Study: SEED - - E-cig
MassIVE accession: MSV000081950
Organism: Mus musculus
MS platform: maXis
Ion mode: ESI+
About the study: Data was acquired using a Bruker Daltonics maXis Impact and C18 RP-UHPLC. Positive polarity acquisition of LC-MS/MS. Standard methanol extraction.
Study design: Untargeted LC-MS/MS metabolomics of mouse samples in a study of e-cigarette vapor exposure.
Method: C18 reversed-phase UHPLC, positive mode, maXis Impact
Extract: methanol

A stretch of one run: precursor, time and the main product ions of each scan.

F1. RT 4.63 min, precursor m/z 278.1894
strong (>30%): 219.1733
medium (5-30%): 203.1412 191.0829 117.0683 220.1803 233.1293 203.0869 91.0516
weak (<5%): 184.9431 218.1102 179.0870 204.0894 129.0731 205.1009 149.0146 131.0018 155.0883 204.1477 219.1369

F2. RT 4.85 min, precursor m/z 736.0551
strong (>30%): 644.0112 622.0297
medium (5-30%): 377.0178 645.0101 130.9990 115.0351 149.0112
weak (<5%): 623.0333 646.0142 602.0287

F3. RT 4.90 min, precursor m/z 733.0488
strong (>30%): 644.0073 622.0284
medium (5-30%): 130.9993 149.0105 115.0342 377.0156 623.0391 645.0176 602.0197 151.0048
weak (<5%): 641.0098 167.0204

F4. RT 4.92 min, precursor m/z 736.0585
strong (>30%): 644.0106 622.0272
medium (5-30%): 645.0089 377.0136 115.0339 130.9993 149.0094 623.0331
weak (<5%): 386.0245 151.0130 602.0209 167.0192

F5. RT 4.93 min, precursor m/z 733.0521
strong (>30%): 644.0112 622.0299
medium (5-30%): 130.9997 115.0354 377.0145 149.0105 645.0092 602.0341 623.0369 151.0124 167.0224
weak (<5%): 386.0158

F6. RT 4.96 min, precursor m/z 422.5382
strong (>30%): 131.0002 149.0103
medium (5-30%): 112.9897 167.0186 393.9716 98.9727 132.0022 413.9700 373.9628 395.9650
weak (<5%): 331.9550 309.9529 289.9422 352.9375 151.0060 415.9657 134.9934 288.9308 391.9654 86.9752 287.9515 82.9785 245.9356 125.9867 120.9750 351.9550

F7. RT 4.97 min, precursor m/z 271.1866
strong (>30%): 131.0000 149.0101 177.0050 271.1865
medium (5-30%): 195.0139 167.0215 132.0041 112.9879
weak (<5%): 150.0112 98.9752

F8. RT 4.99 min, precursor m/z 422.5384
strong (>30%): 130.9996 149.0105
medium (5-30%): 112.9887 393.9682 415.9686 98.9750 167.0219 331.9523 373.9640
weak (<5%): 289.9413 100.9874 353.9534 132.0060 290.9267 351.9556 292.9219 413.9820 332.9387 395.9671

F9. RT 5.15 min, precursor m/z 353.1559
strong (>30%): 353.1561
medium (5-30%): 131.0000 223.0477 149.0099 166.9775
weak (<5%): 184.9859 168.9715 259.0302 186.9828 267.1225

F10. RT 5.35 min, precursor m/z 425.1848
strong (>30%): 130.9997 149.0092
medium (5-30%): 112.9897 167.0226 321.1359 393.9713 413.9747 373.9604 415.9666 295.0818
weak (<5%): 245.9378 132.0042 134.9933 151.0059 269.9376 425.1807 289.9448 291.9379 297.9868 349.9566 351.1418 369.1523 277.0767 351.9583 247.9304 287.9499 268.9232 312.9408

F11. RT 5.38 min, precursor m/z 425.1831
strong (>30%): 130.9998 149.0109
medium (5-30%): 112.9898 351.9583 393.9706 331.9559 289.9406 413.9824 167.0215 415.9676 82.9815
weak (<5%): 100.9907 120.9756 98.9721 119.0015 287.9481 352.9388 333.9384 373.9598 288.9848 56.9677 291.9371 125.9853

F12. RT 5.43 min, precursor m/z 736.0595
strong (>30%): 644.0107
medium (5-30%): 622.0296 131.0001 645.0148 377.0143 115.0331
weak (<5%): 151.0070 623.0373 602.0234 646.0186 643.9143 624.0331

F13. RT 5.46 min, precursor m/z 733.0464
strong (>30%): 644.0095 622.0260
medium (5-30%): 130.9991 149.0105 184.0711 115.0353 645.0205 377.0121 623.0371 602.0132 151.0083

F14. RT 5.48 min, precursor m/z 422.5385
strong (>30%): 131.0004 149.0095
medium (5-30%): 112.9897 393.9692 116.9855 167.0183 82.9808 413.9779 269.9318 98.9727 100.9888 351.9625
weak (<5%): 134.9931 331.9524 289.9373 291.9399 415.9695 245.9371 333.9438 223.0462 391.9746 186.9622 395.9671

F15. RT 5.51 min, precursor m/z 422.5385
strong (>30%): 131.0004 149.0110
medium (5-30%): 112.9885 413.9747 100.9909 331.9490 393.9725 353.9535 415.9711
weak (<5%): 289.9425 276.9884 416.9745 167.0210 98.9737 151.0046 373.9643 308.9907 332.9379 309.9883 394.9689

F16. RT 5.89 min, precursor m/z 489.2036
strong (>30%): 397.1558 246.9782 228.9676 415.1664 130.9997
medium (5-30%): 149.0100 398.1574 341.1295 167.0215 264.9889 210.9571 416.1692
weak (<5%): 247.9816 399.1535 248.9721 417.1648 136.9187 229.9712 305.1110 154.9312 112.9875 230.9648 342.1296

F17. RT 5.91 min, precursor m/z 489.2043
strong (>30%): 246.9779 397.1558 228.9680 130.9993 415.1680
medium (5-30%): 149.0107 398.1592 264.9894 416.1713 167.0218 399.1520 247.9776 341.1300 323.1163
weak (<5%): 112.9904 154.9295 210.9569 248.9783 136.9196 230.9698 417.1664 445.1354

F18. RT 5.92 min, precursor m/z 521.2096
strong (>30%): 447.1687
medium (5-30%): 429.1605 448.1742 355.1191 391.1497 430.1674 449.1708 465.1820 149.0105
weak (<5%): 130.9992 409.1539

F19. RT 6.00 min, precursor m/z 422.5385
strong (>30%): 130.9996 149.0104
medium (5-30%): 393.9669 112.9908 331.9536 373.9628 98.9735 413.9798 167.0197 132.0040 151.0091
weak (<5%): 248.9774 134.9933 415.9766 100.9887 58.9588 150.0144 116.9845 125.9889 82.9782

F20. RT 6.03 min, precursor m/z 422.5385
strong (>30%): 131.0007 149.0106
medium (5-30%): 112.9903 167.0224 413.9769 98.9729 393.9670 352.9468 415.9758 269.9356 331.9474 373.9630 125.9885 289.9412
weak (<5%): 395.9586 351.9594 353.9584 269.9980 411.9885 86.9723

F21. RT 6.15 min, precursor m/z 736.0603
strong (>30%): 644.0111
medium (5-30%): 645.0143 622.0264 184.0719 115.0338 130.9986
weak (<5%): 149.0112 377.0078

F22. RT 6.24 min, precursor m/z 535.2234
strong (>30%): 461.1870
medium (5-30%): 462.1896 443.1762 405.1603 479.1995 463.1851
weak (<5%): 369.1399 387.1494 444.1826 423.1736 351.1284 131.0002 480.1990 406.1651 445.1745

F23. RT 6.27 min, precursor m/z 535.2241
strong (>30%): 461.1867 443.1775
medium (5-30%): 462.1896 444.1838 405.1617 463.1864 369.1407 479.1961 387.1510 445.1836 367.1454
weak (<5%): 351.1289 149.0118 423.1670 131.0006 441.1779 349.1385 370.1432 464.1901 480.1982 406.1652 484.2052

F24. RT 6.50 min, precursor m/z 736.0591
strong (>30%): 644.0109 184.0713
medium (5-30%): 622.0316 645.0164 115.0358 131.0001 377.0177 149.0116
weak (<5%): 623.0338

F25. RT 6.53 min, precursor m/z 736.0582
strong (>30%): 644.0102 184.0723
medium (5-30%): 645.0149 622.0291 115.0356 377.0180
weak (<5%): 124.9961 149.0121

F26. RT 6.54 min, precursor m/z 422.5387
strong (>30%): 131.0002 149.0094
medium (5-30%): 112.9902 393.9738 331.9515 373.9630 167.0216 413.9706 82.9797 132.0099 289.9402
weak (<5%): 100.9904 329.9576 222.9404 287.9487

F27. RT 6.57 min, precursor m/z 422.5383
strong (>30%): 130.9994 149.0100
medium (5-30%): 112.9882 393.9676 167.0205 132.0046 351.9587 331.9502 58.9616 312.9498 125.9888 413.9750 289.9421 395.9643 100.9885 204.9779 329.9520 377.0128
weak (<5%): 353.9482

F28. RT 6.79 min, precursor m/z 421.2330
strong (>30%): 130.9994 421.2301 321.1436 149.0106 146.9812
medium (5-30%): 221.0510 393.9638 167.0208 413.9751 322.1440 112.9908 419.1800 331.9583 98.9753 132.0011 329.9620 116.9847

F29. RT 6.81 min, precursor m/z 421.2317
strong (>30%): 130.9992 149.0112 421.2296
medium (5-30%): 146.9825 112.9895 321.1404 393.9639 419.1862 167.0231 415.9709 413.9734 267.9351 353.9561 246.9219 297.9898 351.9659 221.0531 331.9540 100.9876

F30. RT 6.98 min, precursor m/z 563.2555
strong (>30%): 489.2182 471.2077
medium (5-30%): 490.2227 472.2101 507.2289 433.1946 491.2216 415.1816
weak (<5%): 379.1581 397.1714 130.9991 451.2037
